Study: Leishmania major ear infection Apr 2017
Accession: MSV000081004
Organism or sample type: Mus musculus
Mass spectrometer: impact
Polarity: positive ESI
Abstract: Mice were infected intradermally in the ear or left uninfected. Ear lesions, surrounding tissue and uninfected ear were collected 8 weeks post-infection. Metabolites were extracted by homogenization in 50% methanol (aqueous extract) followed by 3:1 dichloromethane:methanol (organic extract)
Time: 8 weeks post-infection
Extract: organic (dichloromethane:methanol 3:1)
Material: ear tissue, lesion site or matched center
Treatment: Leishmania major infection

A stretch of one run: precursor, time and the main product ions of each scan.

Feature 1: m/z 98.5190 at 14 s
mz: 79.9937 86.0135 87.0124 88.0312 88.9581 90.9450 95.0177 96.0163
INTENSITY: 7 11 100 14 7 17 16 69

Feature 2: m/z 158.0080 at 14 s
mz: 79.0040 84.0862 97.0145 115.9722 116.9799 125.0099 133.9875 140.1496 142.9925 143.9890
INTENSITY: 77 21 79 20 24 27 83 25 100 28

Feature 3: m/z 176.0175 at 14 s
mz: 84.9667 97.0083 106.9981 125.0067 127.0075 135.0016 138.9542 156.9680 166.8725 171.9816
INTENSITY: 75 60 43 37 28 62 48 100 26 44

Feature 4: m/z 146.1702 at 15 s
mz: 84.0502 84.0873 85.0917 88.0135 105.0087 112.1161 130.0553 133.9859 142.9910 146.1702
INTENSITY: 15 100 13 7 11 12 7 9 7 18

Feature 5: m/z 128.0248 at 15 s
mz: 84.0509 84.0881 87.0005 100.0304 100.1221 104.0012 105.0091 112.1176 118.0394 123.0201
INTENSITY: 10 41 32 23 11 19 100 14 20 27

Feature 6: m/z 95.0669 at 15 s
mz: 78.9902 80.0423 81.0378 89.0472 95.0672
INTENSITY: 5 13 9 12 100

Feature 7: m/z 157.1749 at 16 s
mz: 82.0598 83.0683 84.0869 93.0527 95.0675 105.0107 110.0772 111.0821 140.1487 157.1741
INTENSITY: 18 43 7 22 23 9 100 8 63 56

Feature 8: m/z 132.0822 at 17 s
mz: 84.9663 86.0780 86.1036 87.0631 87.0867 90.0621 91.0649 102.0973 114.0723 132.0820
INTENSITY: 2 2 65 12 7 93 7 11 11 100

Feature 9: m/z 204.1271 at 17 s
mz: 84.0868 85.0357 86.0402 88.0938 116.0762 130.0695 144.1060 145.0547 158.1358 204.1282
INTENSITY: 12 100 2 3 3 2 7 4 4 15

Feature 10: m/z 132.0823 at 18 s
mz: 84.9676 86.1031 87.0617 87.0861 87.1058 90.0616 91.0642 102.0975 114.0716 132.0824
INTENSITY: 4 100 8 6 4 66 4 6 4 58

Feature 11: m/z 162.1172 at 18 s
mz: 84.0511 84.0885 84.9648 85.0362 101.0230 102.0630 102.0969 103.0458 103.1010 162.1177
INTENSITY: 26 9 3 39 3 3 24 33 3 100

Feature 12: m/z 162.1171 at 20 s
mz: 84.0516 84.0879 84.9665 85.0350 102.0997 103.0452 116.0770 144.1097 145.0550 162.1172
INTENSITY: 21 6 5 33 21 39 4 3 3 100

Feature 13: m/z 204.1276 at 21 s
mz: 84.9669 85.0359 100.9998 140.0102 144.1043 158.9916 160.9892 174.9878 176.9918 204.1287
INTENSITY: 17 100 6 6 7 6 7 9 7 28

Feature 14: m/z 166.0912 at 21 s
mz: 79.0614 84.9670 91.0595 93.0762 95.0564 103.0610 104.0640 105.0507 120.0869 121.0895
INTENSITY: 6 10 5 10 4 39 3 5 100 8

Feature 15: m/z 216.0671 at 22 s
mz: 84.0541 84.9680 86.1041 101.0021 102.9772 128.9906 137.0183 174.9897 184.9712 193.0057
INTENSITY: 19 100 29 26 33 19 21 53 16 29

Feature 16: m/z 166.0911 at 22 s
mz: 79.0615 84.9669 91.0615 93.0771 102.9785 103.0608 104.0640 105.0516 120.0865 121.0901
INTENSITY: 8 17 8 8 4 47 5 5 100 10

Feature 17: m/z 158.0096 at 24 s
mz: 74.9371 79.0017 84.9672 96.0018 97.0153 104.0003 113.9677 133.9829 140.1447 142.9938
INTENSITY: 12 17 100 9 30 12 16 14 13 11

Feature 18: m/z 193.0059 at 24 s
mz: 84.9669 86.1029 100.9994 119.0101 131.0100 165.0080 171.9884 173.9536 179.0156 183.0212
INTENSITY: 100 31 18 19 16 16 23 21 20 19

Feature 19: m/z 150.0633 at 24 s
mz: 79.0059 84.0507 84.9667 87.0340 97.0123 102.0597 102.9778 104.0569 125.0098 136.0017
INTENSITY: 25 16 100 17 23 17 13 12 14 9

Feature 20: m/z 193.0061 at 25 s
mz: 84.0507 84.9671 86.1034 97.0122 102.9774 119.0058 133.0137 136.0663 161.0078 174.9917
INTENSITY: 17 100 14 14 36 14 13 14 13 15

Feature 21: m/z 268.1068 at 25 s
mz: 84.9697 119.0422 136.0673 137.0517 152.0640 216.9399 234.9555 235.9604 248.9703 252.9647
INTENSITY: 6 11 100 54 8 10 34 8 17 11

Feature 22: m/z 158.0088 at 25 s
mz: 84.9691 97.0137 104.0035 107.0000 115.9746 125.0069 128.9910 130.0719 133.9859 142.9908
INTENSITY: 20 26 23 19 10 20 12 9 42 100

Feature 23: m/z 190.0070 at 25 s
mz: 84.0503 84.9675 86.1045 102.9790 123.0175 139.0000 140.9859 156.9655 160.9924 174.9757
INTENSITY: 24 100 18 20 17 28 18 17 30 41

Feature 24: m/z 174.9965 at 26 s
mz: 84.0254 84.9672 85.0556 100.9971 102.9766 134.9473 137.0190 138.9992 147.0043 152.9558
INTENSITY: 6 100 6 12 21 7 7 10 7 19

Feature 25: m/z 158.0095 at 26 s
mz: 79.0058 84.9664 97.0133 104.0027 123.0212 125.0074 133.9845 142.9892 143.9847 151.9961
INTENSITY: 17 21 17 36 18 14 49 100 15 19

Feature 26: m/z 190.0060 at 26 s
mz: 74.9387 84.0545 84.9660 102.9785 120.9890 158.9790 161.8459 174.9768 175.9783 176.9919
INTENSITY: 17 21 100 23 20 27 16 42 18 41

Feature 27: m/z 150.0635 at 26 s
mz: 78.9995 79.0624 84.9664 87.0335 97.0139 102.9787 118.9473 120.9890 123.0214 133.0359
INTENSITY: 26 15 100 15 29 29 16 14 15 16

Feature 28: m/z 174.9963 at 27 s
mz: 84.0523 84.9677 100.9961 102.9750 119.9925 125.0075 134.9501 138.9538 142.0678 170.9700
INTENSITY: 16 100 6 13 5 10 6 6 6 13

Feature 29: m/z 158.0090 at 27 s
mz: 79.0046 84.9686 90.9535 104.0026 125.0066 133.9864 134.1234 134.9447 142.9905 152.9598
INTENSITY: 7 27 7 17 18 42 7 7 100 9

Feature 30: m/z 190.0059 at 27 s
mz: 84.9677 86.1049 106.9971 138.9683 140.9719 156.9678 158.9825 158.9936 174.9779 176.9888
INTENSITY: 100 17 26 14 18 24 29 26 47 24

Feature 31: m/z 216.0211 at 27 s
mz: 84.9665 100.9977 125.9908 159.0029 161.9617 168.9319 168.9772 170.9427 174.9602 174.9928
INTENSITY: 100 63 19 17 19 17 17 19 17 45

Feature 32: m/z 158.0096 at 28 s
mz: 79.0050 84.9663 97.0135 104.0029 106.9981 124.9823 125.0099 133.9857 142.9910 152.9584
INTENSITY: 26 16 16 28 17 16 15 63 100 13

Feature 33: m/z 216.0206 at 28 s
mz: 84.9672 100.9969 147.0032 168.9679 169.0005 171.9456 174.9865 183.9598 184.9719 198.9873
INTENSITY: 100 16 21 22 15 18 47 18 36 21

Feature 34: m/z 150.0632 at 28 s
mz: 79.0049 84.0511 84.9676 87.0348 95.0563 97.0126 102.9768 107.0032 120.9871 122.0274
INTENSITY: 12 15 100 11 9 17 30 10 13 12

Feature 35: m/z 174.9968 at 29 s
mz: 84.9671 97.0130 102.9736 125.0077 134.9483 138.9633 150.9841 152.9579 156.9674 156.9821
INTENSITY: 100 12 16 18 16 12 9 19 15 17

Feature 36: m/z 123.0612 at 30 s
mz: 78.0418 80.0572 81.0627 95.0556 96.0513 104.0019 105.0502 109.0112 116.9374 123.0616
INTENSITY: 24 78 6 5 12 7 4 4 4 100

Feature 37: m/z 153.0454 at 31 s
mz: 81.0165 84.0503 92.9557 97.0125 104.0026 110.0436 116.9393 134.9473 136.0189 153.0467
INTENSITY: 22 24 24 22 32 100 21 45 29 92

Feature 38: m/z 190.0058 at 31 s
mz: 84.9677 86.1029 102.9755 106.9610 142.9934 158.9834 160.9926 168.9329 174.9736 176.9840
INTENSITY: 100 12 17 13 12 24 14 12 16 13

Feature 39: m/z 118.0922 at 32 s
mz: 79.0245 85.9920 86.0430 94.9972 95.0574 97.0024 103.0601 104.0019 113.0072 118.0918
INTENSITY: 8 6 7 36 9 28 13 100 14 90

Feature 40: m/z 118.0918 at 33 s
mz: 78.9921 81.9876 84.9665 85.9937 94.9967 95.0575 97.0054 104.0026 113.0056 118.0930
INTENSITY: 13 9 14 14 26 13 14 100 20 78

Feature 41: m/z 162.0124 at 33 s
mz: 84.0523 84.9662 97.0018 102.9765 104.0005 113.0046 124.9834 133.9831 134.9449 142.9882
INTENSITY: 40 81 39 46 65 24 33 49 19 100

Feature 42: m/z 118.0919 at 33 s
mz: 74.9827 90.9511 91.0613 93.9597 94.9983 95.9875 97.0003 103.0610 104.0027 118.0921
INTENSITY: 4 5 18 6 33 6 17 11 100 64

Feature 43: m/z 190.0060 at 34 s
mz: 79.0056 84.0918 84.9669 102.9777 107.0005 156.9623 158.9837 170.9651 174.9743 176.9812
INTENSITY: 9 11 100 20 13 10 15 9 34 17

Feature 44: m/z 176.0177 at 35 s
mz: 84.9686 97.0145 102.9743 120.9862 125.0027 138.9574 152.9560 156.9503 158.9759 170.9687
INTENSITY: 100 63 53 25 26 60 22 30 56 43

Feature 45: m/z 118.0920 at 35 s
mz: 76.9371 85.9919 86.9999 90.9558 91.0603 94.9984 97.0023 104.0026 113.0089 118.0916
INTENSITY: 10 12 6 5 11 18 17 100 23 48

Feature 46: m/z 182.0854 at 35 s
mz: 84.9670 91.0606 97.9741 113.9687 123.0488 131.9804 133.9833 136.0826 142.9911 152.9606
INTENSITY: 32 100 91 74 37 85 61 60 79 29

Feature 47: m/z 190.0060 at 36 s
mz: 84.9669 86.1037 97.0032 97.0152 140.9738 156.9675 158.9828 158.9955 174.9780 176.9906
INTENSITY: 100 26 20 20 22 18 21 24 41 33

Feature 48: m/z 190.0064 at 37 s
mz: 84.9672 86.1036 97.0163 102.9780 120.9864 156.9669 158.9808 160.9910 174.9759 176.9841
INTENSITY: 100 21 21 23 15 27 32 21 58 15

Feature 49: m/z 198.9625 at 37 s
mz: 84.9678 125.0090 134.9478 152.9592 156.9775 168.9757 170.9668 174.9873 176.9839 194.9955
INTENSITY: 40 16 30 18 41 21 30 100 50 26

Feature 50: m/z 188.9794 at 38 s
mz: 79.0029 84.9660 97.9747 102.9760 121.0138 121.9732 143.0759 152.9561 158.9828 174.9742
INTENSITY: 23 100 18 21 17 14 14 15 75 34

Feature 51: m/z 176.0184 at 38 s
mz: 78.9939 84.9671 88.9611 97.0132 102.9758 117.0281 134.9480 136.0166 156.9639 160.0830
INTENSITY: 13 100 12 22 36 14 17 12 13 19

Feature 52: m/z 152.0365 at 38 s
mz: 88.9596 97.0153 100.0322 104.0040 110.0419 118.0396 128.0244 133.9297 134.9471 142.9918
INTENSITY: 25 35 22 22 54 28 30 26 100 36

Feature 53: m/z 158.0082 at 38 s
mz: 97.0134 104.0022 106.9957 116.9820 124.9822 125.0098 133.9855 134.9440 142.9899 152.9581
INTENSITY: 15 10 6 4 7 6 41 4 100 4

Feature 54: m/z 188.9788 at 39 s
mz: 84.9671 91.0580 102.9764 118.0709 118.9467 120.9656 122.9581 158.9844 170.9675 174.9773
INTENSITY: 100 10 37 21 11 10 10 31 16 41

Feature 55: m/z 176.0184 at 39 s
mz: 84.9674 97.0143 106.9977 134.9478 135.0109 138.9676 156.9749 158.9693 160.0808 170.9704
INTENSITY: 100 17 16 27 15 27 39 26 19 23

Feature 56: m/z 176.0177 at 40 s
mz: 84.9667 97.0155 102.9747 134.9496 135.0024 138.9546 142.9888 156.9673 158.9733 170.9695
INTENSITY: 100 21 15 19 18 22 25 41 17 20

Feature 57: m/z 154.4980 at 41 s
mz: 83.0569 92.9925 104.0033 105.0074 110.0776 124.9831 133.9852 134.0095 142.9897 152.9565
INTENSITY: 6 6 15 11 10 13 50 6 100 7

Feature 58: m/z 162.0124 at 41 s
mz: 84.9673 89.9461 90.9546 94.9986 97.0054 104.0018 124.9822 133.9853 134.9502 142.9907
INTENSITY: 30 12 13 22 13 46 13 100 18 77

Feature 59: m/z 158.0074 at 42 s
mz: 79.0033 97.0144 104.0018 106.9977 115.9725 124.9803 133.9850 134.9826 142.9901 152.9566
INTENSITY: 9 13 15 9 5 11 74 6 100 6

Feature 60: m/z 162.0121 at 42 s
mz: 78.9944 84.9676 95.9578 102.9776 104.0036 110.9827 133.9844 134.0844 134.1103 142.9882
INTENSITY: 12 23 8 30 29 10 100 10 13 47

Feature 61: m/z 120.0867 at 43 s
mz: 78.9920 95.0012 97.0034 98.0007 102.9723 103.0586 104.0022 105.0514 115.0112 120.0862
INTENSITY: 25 12 47 13 11 62 37 31 13 100

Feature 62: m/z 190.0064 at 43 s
mz: 84.9674 102.9775 118.9434 122.9600 124.9718 152.9628 156.9646 158.9820 170.9665 174.9805
INTENSITY: 100 16 12 12 10 10 10 17 14 14

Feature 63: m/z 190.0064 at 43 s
mz: 84.9673 86.1026 136.9560 152.9555 156.9718 158.9788 170.9689 174.9829 176.9871 178.9326
INTENSITY: 100 8 8 11 10 8 16 8 10 8

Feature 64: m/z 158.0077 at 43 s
mz: 79.0058 97.0139 104.0021 124.9810 125.0089 133.9846 134.9868 142.9902 143.9898 152.9579
INTENSITY: 5 10 6 11 7 61 7 100 12 5

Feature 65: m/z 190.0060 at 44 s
mz: 84.9669 102.9768 120.9873 124.9728 152.9577 156.9647 158.9816 160.9922 170.9665 174.9778
INTENSITY: 100 18 12 11 9 19 11 15 10 27

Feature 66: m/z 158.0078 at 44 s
mz: 79.0045 97.0121 104.0047 106.9989 115.9768 124.9808 133.9855 134.9836 142.9895 143.9884
INTENSITY: 16 12 10 5 9 16 34 12 100 14

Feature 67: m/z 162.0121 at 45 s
mz: 84.9678 94.9984 96.9996 102.9766 104.0006 108.0111 116.9788 133.9838 142.9906 147.0044
INTENSITY: 81 20 20 23 38 17 16 100 85 15

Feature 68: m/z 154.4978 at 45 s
mz: 90.9532 95.0161 97.0029 104.0016 111.9708 115.9777 133.9847 135.9482 142.9898 152.9551
INTENSITY: 10 11 11 25 10 12 34 10 100 26

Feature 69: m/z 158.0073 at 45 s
mz: 97.0142 104.0029 115.9755 124.9785 125.0056 133.9859 134.9857 142.9893 143.9896 152.9575
INTENSITY: 14 17 8 17 10 59 7 100 13 8

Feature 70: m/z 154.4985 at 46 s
mz: 97.0153 99.0119 106.9664 108.9647 123.0224 132.0087 133.9843 134.9478 142.9889 146.9986
INTENSITY: 15 8 8 8 6 6 53 11 100 6

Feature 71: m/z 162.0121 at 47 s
mz: 84.9663 94.9977 97.0041 102.9786 104.0037 115.9743 133.9852 134.1356 134.9526 142.9906
INTENSITY: 40 15 18 26 28 21 52 12 18 100

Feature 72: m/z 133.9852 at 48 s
mz: 94.9976 97.0181 97.9662 104.0054 105.0053 106.9732 111.9694 115.9778 124.9801 133.9849
INTENSITY: 17 11 16 17 9 9 7 25 37 100

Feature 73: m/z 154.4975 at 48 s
mz: 94.9977 97.0021 97.9616 104.0036 104.1224 115.9710 124.9777 128.9645 133.9852 142.9914
INTENSITY: 11 12 7 18 6 6 15 8 43 100

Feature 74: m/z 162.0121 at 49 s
mz: 84.9689 97.0026 102.9767 103.9984 113.0115 115.9757 120.9892 124.9803 133.9859 142.9899
INTENSITY: 17 15 19 9 10 8 8 16 42 100

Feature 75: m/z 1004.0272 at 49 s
mz: 84.0879 85.0942 86.0264 86.1057 102.9827 453.9425 771.7337 775.6275 922.0215 943.9979
INTENSITY: 100 16 8 19 12 9 8 8 11 43

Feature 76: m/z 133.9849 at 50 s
mz: 87.0004 94.9976 96.9990 97.0147 104.0029 106.9694 115.9753 116.9383 124.9814 133.9857
INTENSITY: 6 10 9 9 32 11 9 6 20 100

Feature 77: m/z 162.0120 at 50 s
mz: 79.0065 84.9643 94.9992 104.0028 120.0854 126.1218 133.9641 133.9849 142.9890 143.9924
INTENSITY: 10 24 9 16 13 10 13 49 100 13

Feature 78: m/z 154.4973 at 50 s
mz: 96.9998 104.0010 115.9735 124.0016 124.9798 133.9829 134.9456 135.0038 142.9903 151.9965
INTENSITY: 10 38 20 8 15 39 8 12 100 10

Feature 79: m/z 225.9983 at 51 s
mz: 84.9685 116.9804 117.9843 138.9715 148.9738 166.9655 174.9890 184.9727 188.9794 200.9471
INTENSITY: 17 22 16 19 22 16 100 33 19 17

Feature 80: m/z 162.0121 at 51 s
mz: 84.9665 90.9547 97.0037 102.9774 104.0026 133.9838 134.1252 134.9480 142.9898 143.9911
INTENSITY: 22 11 20 10 38 28 9 8 100 10

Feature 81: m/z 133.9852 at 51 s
mz: 80.0166 85.9998 87.1087 97.0151 97.9640 104.0034 106.9718 124.9803 125.9800 133.9854
INTENSITY: 5 5 4 5 5 25 7 26 8 100

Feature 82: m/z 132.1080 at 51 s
mz: 84.9666 86.1036 94.9981 96.9954 99.0110 102.9782 104.0024 115.9779 120.9856 124.9831
INTENSITY: 100 9 6 6 6 7 17 6 17 7

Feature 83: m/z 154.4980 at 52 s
mz: 76.9883 97.0070 104.0026 124.9804 128.0260 133.9533 133.9838 134.9465 134.9996 142.9909
INTENSITY: 8 10 24 20 6 5 42 10 6 100

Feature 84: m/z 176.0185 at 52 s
mz: 79.0052 84.9677 88.9587 97.0141 107.0012 134.9496 138.9667 152.9558 156.9628 170.9659
INTENSITY: 53 100 39 67 52 32 27 60 58 35

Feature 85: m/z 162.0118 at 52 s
mz: 84.9667 91.9595 97.0104 102.9753 104.0023 124.9763 125.0099 133.9870 142.9900 143.9891
INTENSITY: 20 8 11 9 16 15 10 76 100 16

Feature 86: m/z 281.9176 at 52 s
mz: 84.9677 120.0890 203.9404 212.9257 215.8979 227.8873 239.9395 255.8936 263.9060 281.9215
INTENSITY: 15 18 26 13 13 15 21 16 100 17

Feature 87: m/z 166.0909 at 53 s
mz: 79.0622 84.9671 91.0619 93.0765 102.9764 103.0612 105.0499 120.0868 121.0878 143.9891
INTENSITY: 8 47 5 10 8 37 6 100 4 4

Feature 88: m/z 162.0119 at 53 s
mz: 84.9686 97.0024 98.9904 115.9744 116.9419 122.0701 124.9499 133.9844 138.0421 142.9895
INTENSITY: 42 10 10 15 9 9 8 50 9 100

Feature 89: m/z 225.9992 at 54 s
mz: 84.9663 110.9817 121.0712 156.8955 156.9792 158.9855 171.9314 174.9895 184.9718 194.9491
INTENSITY: 30 14 14 15 25 14 15 100 56 16

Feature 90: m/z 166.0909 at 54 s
mz: 79.0617 84.9670 91.0613 93.0765 102.9759 103.0609 104.0647 105.0517 120.0865 121.0905
INTENSITY: 8 40 5 5 7 44 4 5 100 9

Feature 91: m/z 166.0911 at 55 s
mz: 79.0618 84.9669 93.0766 102.9763 103.0609 104.0654 105.0509 120.0868 120.9892 121.0901
INTENSITY: 7 45 6 8 39 4 4 100 3 13

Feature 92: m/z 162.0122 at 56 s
mz: 75.9466 84.9666 91.0316 95.0000 104.0025 115.0116 124.9784 133.9859 134.9471 142.9895
INTENSITY: 7 21 8 10 26 8 10 69 16 100

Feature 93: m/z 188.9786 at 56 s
mz: 84.0873 84.9667 97.9760 102.9760 113.9749 117.0752 122.9620 158.9955 170.9668 174.9792
INTENSITY: 9 100 24 18 10 12 14 12 24 10

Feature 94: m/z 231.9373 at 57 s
mz: 84.9662 133.9845 168.9279 171.9325 186.9376 191.9435 204.9532 213.9258 216.9482 227.9606
INTENSITY: 100 78 50 50 86 63 56 80 56 58

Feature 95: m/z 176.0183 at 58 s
mz: 79.0020 84.9674 97.0012 102.9765 106.9965 125.0037 156.9691 163.9580 166.9672 170.9653
INTENSITY: 11 100 21 17 18 13 39 11 11 18

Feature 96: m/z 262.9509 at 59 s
mz: 98.9832 120.0882 137.9334 142.9895 164.9770 231.9355 234.9565 244.9383 252.9635 253.9615
INTENSITY: 16 18 12 10 14 10 100 35 34 10

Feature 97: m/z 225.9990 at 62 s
mz: 84.9668 98.9730 136.9622 152.9622 156.9762 174.9874 184.9726 186.9414 192.9889 197.9541
INTENSITY: 61 15 20 17 27 100 57 20 17 16

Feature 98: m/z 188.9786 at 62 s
mz: 84.9664 102.9761 116.0684 123.9676 134.9499 140.9721 141.0711 143.0750 156.9652 174.9790
INTENSITY: 100 47 9 10 9 11 9 12 14 19

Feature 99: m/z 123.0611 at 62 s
mz: 80.0576 95.0017 96.0489 97.0145 99.0021 104.0029 105.0466 116.9885 123.0604
INTENSITY: 100 28 17 12 12 30 10 7 94

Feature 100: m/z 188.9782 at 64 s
mz: 84.9664 86.1017 91.0634 113.9710 118.0705 134.9491 137.9803 143.0790 144.0000 174.9762
INTENSITY: 100 10 13 18 13 25 10 16 8 25
